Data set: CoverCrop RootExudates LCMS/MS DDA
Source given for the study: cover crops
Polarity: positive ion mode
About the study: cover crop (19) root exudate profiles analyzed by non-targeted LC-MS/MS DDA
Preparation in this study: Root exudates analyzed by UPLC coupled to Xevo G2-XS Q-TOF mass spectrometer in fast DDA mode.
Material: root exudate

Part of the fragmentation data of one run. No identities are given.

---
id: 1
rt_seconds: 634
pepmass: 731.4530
productMz: [133.085, 175.137, 215.116, 451.356, 602.371, 673.240, 696.216, 696.349, 700.000, 731.461]
rel_int: [136, 81, 65, 60, 65, 81, 65, 78, 69, 1000]

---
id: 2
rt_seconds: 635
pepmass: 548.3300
productMz: [112.116, 184.072, 192.935, 279.128, 329.004, 414.122, 460.825, 479.310, 489.206, 531.470]
rel_int: [567, 651, 674, 628, 605, 1000, 628, 698, 535, 581]

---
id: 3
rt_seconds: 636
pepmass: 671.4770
productMz: [71.090, 89.060, 89.067, 133.085, 133.091, 177.109, 283.192, 590.134, 643.676, 667.301]
rel_int: [456, 372, 1000, 406, 515, 391, 260, 325, 372, 260]

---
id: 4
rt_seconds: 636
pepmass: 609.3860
productMz: [102.079, 124.013, 177.120, 451.250, 467.376, 468.364, 468.383, 478.281, 505.179, 609.393]
rel_int: [112, 109, 115, 103, 341, 556, 1000, 115, 109, 809]

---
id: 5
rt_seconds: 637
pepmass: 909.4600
productMz: [122.119, 133.081, 415.499, 466.197, 466.225, 467.227, 669.203, 763.767, 790.214, 909.461]
rel_int: [75, 50, 91, 53, 1000, 61, 80, 47, 46, 626]

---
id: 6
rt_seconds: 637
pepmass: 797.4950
productMz: [106.093, 117.097, 398.058, 483.352, 525.382, 569.168, 585.856, 613.629, 738.526, 789.408]
rel_int: [696, 429, 446, 643, 821, 1000, 446, 589, 1000, 446]

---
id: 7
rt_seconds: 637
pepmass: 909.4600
productMz: [191.138, 466.218, 466.234, 466.272, 467.236, 468.215, 488.211, 516.072, 893.255, 909.466]
rel_int: [80, 1000, 607, 73, 126, 46, 73, 49, 47, 958]

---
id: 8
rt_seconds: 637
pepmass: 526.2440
productMz: [89.065, 133.086, 142.107, 318.247, 318.267, 319.267, 319.283, 362.249, 363.268, 444.227]
rel_int: [191, 341, 172, 242, 1000, 410, 158, 191, 172, 352]

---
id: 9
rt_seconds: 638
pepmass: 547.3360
productMz: [116.095, 334.248, 358.193, 443.381, 464.211, 466.220, 466.234, 488.198, 488.219, 529.483]
rel_int: [981, 871, 454, 503, 442, 1000, 499, 724, 782, 589]

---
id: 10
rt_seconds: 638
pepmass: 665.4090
productMz: [112.114, 333.160, 399.120, 457.077, 459.278, 492.424, 565.755, 580.381, 581.509, 596.611]
rel_int: [681, 702, 553, 553, 532, 979, 744, 639, 1000, 659]

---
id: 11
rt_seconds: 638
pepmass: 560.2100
productMz: [198.043, 212.057, 240.083, 255.108, 268.123, 282.143, 296.149, 352.217, 353.224, 478.178]
rel_int: [291, 215, 113, 104, 210, 156, 96, 1000, 110, 620]

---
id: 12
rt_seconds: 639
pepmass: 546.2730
productMz: [137.135, 148.921, 216.138, 268.168, 276.132, 361.201, 488.199, 493.332, 506.310, 528.472]
rel_int: [515, 376, 446, 436, 416, 535, 1000, 426, 396, 634]

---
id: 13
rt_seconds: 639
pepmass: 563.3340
productMz: [315.092, 379.039, 441.801, 481.189, 482.160, 482.186, 506.195, 512.304, 528.867, 563.339]
rel_int: [268, 259, 344, 183, 286, 554, 188, 241, 214, 1000]

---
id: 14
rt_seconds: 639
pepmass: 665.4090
productMz: [88.052, 268.140, 381.314, 396.749, 439.259, 459.893, 489.108, 638.021, 647.532, 665.416]
rel_int: [24, 33, 15, 18, 33, 20, 19, 16, 19, 1000]

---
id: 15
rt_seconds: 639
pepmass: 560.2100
productMz: [212.061, 226.068, 244.061, 254.105, 296.160, 324.153, 352.213, 353.222, 478.164, 478.181]
rel_int: [221, 136, 114, 246, 182, 170, 1000, 190, 169, 769]

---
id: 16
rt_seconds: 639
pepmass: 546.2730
productMz: [120.072, 329.214, 366.076, 377.151, 464.219, 488.195, 488.210, 489.200, 503.296, 528.478]
rel_int: [228, 268, 260, 374, 285, 573, 662, 301, 236, 1000]

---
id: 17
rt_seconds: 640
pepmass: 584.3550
productMz: [186.015, 233.926, 295.184, 381.326, 456.317, 462.193, 462.218, 488.229, 519.816, 584.363]
rel_int: [274, 680, 438, 258, 320, 446, 633, 461, 422, 1000]

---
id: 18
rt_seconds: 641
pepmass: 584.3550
productMz: [59.047, 243.151, 289.980, 290.090, 311.262, 371.766, 379.236, 385.187, 502.167, 541.240]
rel_int: [670, 517, 353, 364, 364, 329, 517, 329, 1000, 388]

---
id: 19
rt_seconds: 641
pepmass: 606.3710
productMz: [195.031, 339.196, 352.194, 390.249, 467.389, 483.188, 496.338, 515.283, 516.379, 566.206]
rel_int: [463, 518, 444, 1000, 481, 722, 648, 555, 537, 444]

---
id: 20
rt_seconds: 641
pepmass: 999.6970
productMz: [443.143, 506.053, 656.492, 669.321, 749.504, 767.455, 772.569, 790.756, 954.782, 999.705]
rel_int: [159, 159, 185, 167, 137, 167, 141, 88, 92, 1000]

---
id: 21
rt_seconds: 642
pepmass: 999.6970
productMz: [569.370, 606.871, 871.562, 876.859, 914.181, 917.964, 948.137, 952.789, 985.157, 999.691]
rel_int: [162, 177, 177, 177, 177, 191, 198, 198, 466, 1000]

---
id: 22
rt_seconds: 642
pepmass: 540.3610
productMz: [140.077, 151.118, 243.173, 302.002, 322.312, 415.217, 460.206, 500.798, 504.413, 505.291]
rel_int: [273, 212, 242, 387, 1000, 220, 298, 568, 409, 341]

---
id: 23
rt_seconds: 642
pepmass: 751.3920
productMz: [191.080, 262.154, 322.306, 397.286, 467.247, 566.208, 620.460, 707.460, 730.088, 751.383]
rel_int: [78, 112, 98, 112, 98, 109, 75, 83, 101, 1000]

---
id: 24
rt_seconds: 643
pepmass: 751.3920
productMz: [175.100, 252.144, 331.154, 369.281, 487.690, 575.290, 580.985, 665.918, 695.254, 751.395]
rel_int: [58, 69, 55, 82, 62, 55, 67, 53, 60, 1000]

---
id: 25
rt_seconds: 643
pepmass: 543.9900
productMz: [222.019, 359.330, 380.805, 391.257, 399.651, 401.863, 443.818, 445.283, 503.003, 525.651]
rel_int: [507, 446, 446, 538, 523, 554, 769, 1000, 461, 446]

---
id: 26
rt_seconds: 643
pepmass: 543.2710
productMz: [245.187, 304.202, 330.993, 335.001, 335.175, 379.800, 407.218, 444.122, 460.214, 526.150]
rel_int: [968, 1000, 807, 936, 807, 774, 903, 903, 774, 774]

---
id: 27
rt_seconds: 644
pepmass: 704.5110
productMz: [357.224, 563.487, 563.504, 564.488, 564.506, 564.522, 618.209, 637.209, 643.372, 704.502]
rel_int: [144, 312, 1000, 118, 237, 207, 93, 80, 95, 98]

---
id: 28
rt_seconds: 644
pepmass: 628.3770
productMz: [308.120, 309.197, 316.156, 326.250, 341.201, 403.299, 460.932, 529.141, 569.283, 574.887]
rel_int: [972, 833, 694, 806, 694, 722, 1000, 778, 806, 833]

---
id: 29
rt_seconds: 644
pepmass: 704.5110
productMz: [85.082, 117.090, 142.036, 149.120, 380.085, 563.504, 564.512, 601.356, 633.481, 704.520]
rel_int: [65, 79, 240, 81, 81, 1000, 490, 65, 111, 120]

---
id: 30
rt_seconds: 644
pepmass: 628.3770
productMz: [103.079, 175.135, 253.132, 325.132, 351.213, 351.314, 480.287, 494.263, 532.469, 628.373]
rel_int: [436, 258, 244, 192, 535, 258, 185, 218, 205, 1000]
